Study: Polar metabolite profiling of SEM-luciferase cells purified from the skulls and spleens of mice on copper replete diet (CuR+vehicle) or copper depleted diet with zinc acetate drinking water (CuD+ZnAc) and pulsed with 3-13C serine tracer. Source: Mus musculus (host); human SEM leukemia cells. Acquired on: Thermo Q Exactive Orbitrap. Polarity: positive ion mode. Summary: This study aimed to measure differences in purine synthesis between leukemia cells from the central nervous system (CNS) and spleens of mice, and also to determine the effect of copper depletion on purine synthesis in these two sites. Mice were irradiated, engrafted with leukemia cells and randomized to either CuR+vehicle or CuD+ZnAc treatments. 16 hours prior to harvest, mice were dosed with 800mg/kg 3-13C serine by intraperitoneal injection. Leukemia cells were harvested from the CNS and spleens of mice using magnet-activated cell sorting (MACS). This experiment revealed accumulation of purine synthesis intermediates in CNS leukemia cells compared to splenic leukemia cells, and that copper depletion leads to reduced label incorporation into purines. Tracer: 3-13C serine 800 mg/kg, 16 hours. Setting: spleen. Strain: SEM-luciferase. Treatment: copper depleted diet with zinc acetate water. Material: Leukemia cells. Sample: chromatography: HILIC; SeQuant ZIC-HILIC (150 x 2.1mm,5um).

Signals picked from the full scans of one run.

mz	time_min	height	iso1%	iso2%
71.939	0.17	1.1e6	-	-
124.086	0.29	4.0e6	-	-
85.076	0.31	1.5e6	-	-
98.071	0.31	9.2e5	-	-
71.938	0.35	9.6e5	-	-
71.939	0.45	1.3e6	-	-
74.096	0.51	1.3e7	-	-
71.939	0.64	1.2e6	-	-
74.096	0.68	1.2e7	-	-
124.086	0.68	1.1e7	6	-
98.071	0.68	1.2e6	-	-
85.076	0.74	1.9e6	-	-
71.939	0.82	1.3e6	-	-
74.096	0.88	1.2e7	-	-
125.090	1.03	1.1e6	-	-
71.939	1.05	1.2e6	-	-
98.071	1.07	1.5e6	-	-
71.938	1.07	1.0e6	-	-
74.096	1.23	1.0e7	-	-
128.953	1.23	4.6e6	-	-
71.939	1.23	1.2e6	-	-
85.076	1.25	1.6e6	-	-
98.071	1.25	1.0e6	-	-
98.071	1.50	1.2e6	-	-
144.927	1.52	1.7e6	-	-
85.076	1.60	1.6e6	-	-
73.076	1.60	1.4e6	-	-
101.070	1.60	1.1e6	-	-
140.081	1.60	8.7e5	-	-
124.086	1.64	1.9e7	6	-
812.513	1.68	3.2e6	55	-
790.531	1.68	2.5e6	54	-
836.514	1.68	2.2e6	54	-
909.517	1.68	1.3e6	61	21
627.500	1.69	2.3e6	55	13
904.562	1.71	6.4e6	49	19
788.514	1.71	2.6e6	58	-
887.535	1.71	1.4e6	40	19
880.560	1.71	9.8e5	53	-
768.521	1.73	5.4e6	-	-
750.510	1.73	1.5e6	42	-
740.489	1.73	1.3e6	-	-
792.522	1.73	1.2e6	57	-
766.504	1.75	1.7e6	-	-
858.570	1.75	1.6e6	50	-
794.573	1.77	3.7e6	59	-
792.558	1.77	9.8e5	47	-
814.599	1.77	9.5e5	-	-
748.494	1.77	8.5e5	68	-
834.568	1.79	5.3e6	57	-
744.556	1.79	4.7e6	50	-
420.309	1.79	9.8e5	-	-
760.552	1.81	3.6e7	47	14
782.537	1.81	3.4e7	49	-
758.537	1.81	2.6e7	47	-
810.568	1.81	2.5e7	51	21
786.568	1.81	2.5e7	52	-
784.551	1.81	1.9e7	47	-
808.552	1.81	1.5e7	52	-
806.537	1.81	1.2e7	51	-
734.535	1.81	1.0e7	46	13
768.558	1.81	7.2e6	48	-
704.544	1.81	5.7e6	-	-
746.571	1.81	5.3e6	48	20
732.520	1.81	4.4e6	45	-
468.945	1.81	4.3e6	-	-
720.556	1.81	3.6e6	50	-
832.552	1.81	3.6e6	64	-
830.537	1.81	3.4e6	60	-
796.588	1.81	3.4e6	52	16
836.584	1.81	3.0e6	52	-
769.524	1.81	2.8e6	36	-
724.494	1.81	2.3e6	46	24
744.520	1.81	2.2e6	-	-
756.521	1.81	2.2e6	52	-
854.539	1.81	1.7e6	56	-
772.588	1.81	1.7e6	57	-
780.520	1.81	1.4e6	-	-
706.505	1.81	1.1e6	34	-
856.554	1.81	1.1e6	51	-
86.951	1.81	1.1e6	-	-
742.503	1.81	1.1e6	-	-
84.508	1.81	1.1e6	-	-
767.508	1.81	1.0e6	-	-
457.277	1.81	9.4e5	-	-
804.519	1.81	9.0e5	56	-
86.950	1.81	8.4e5	-	-
84.285	1.81	8.2e5	-	-
356.226	1.83	3.6e6	22	-
718.540	1.83	1.2e6	49	-
557.161	1.83	1.1e6	-	-
811.636	1.83	1.0e6	-	-
421.294	1.85	9.8e6	24	-
376.240	1.85	8.3e6	24	-
311.173	1.85	5.0e6	21	-
442.011	1.85	4.6e6	20	-
434.287	1.85	3.8e6	20	-
470.039	1.85	3.7e6	-	-
446.966	1.85	3.5e6	15	-
112.086	1.85	2.5e6	-	-
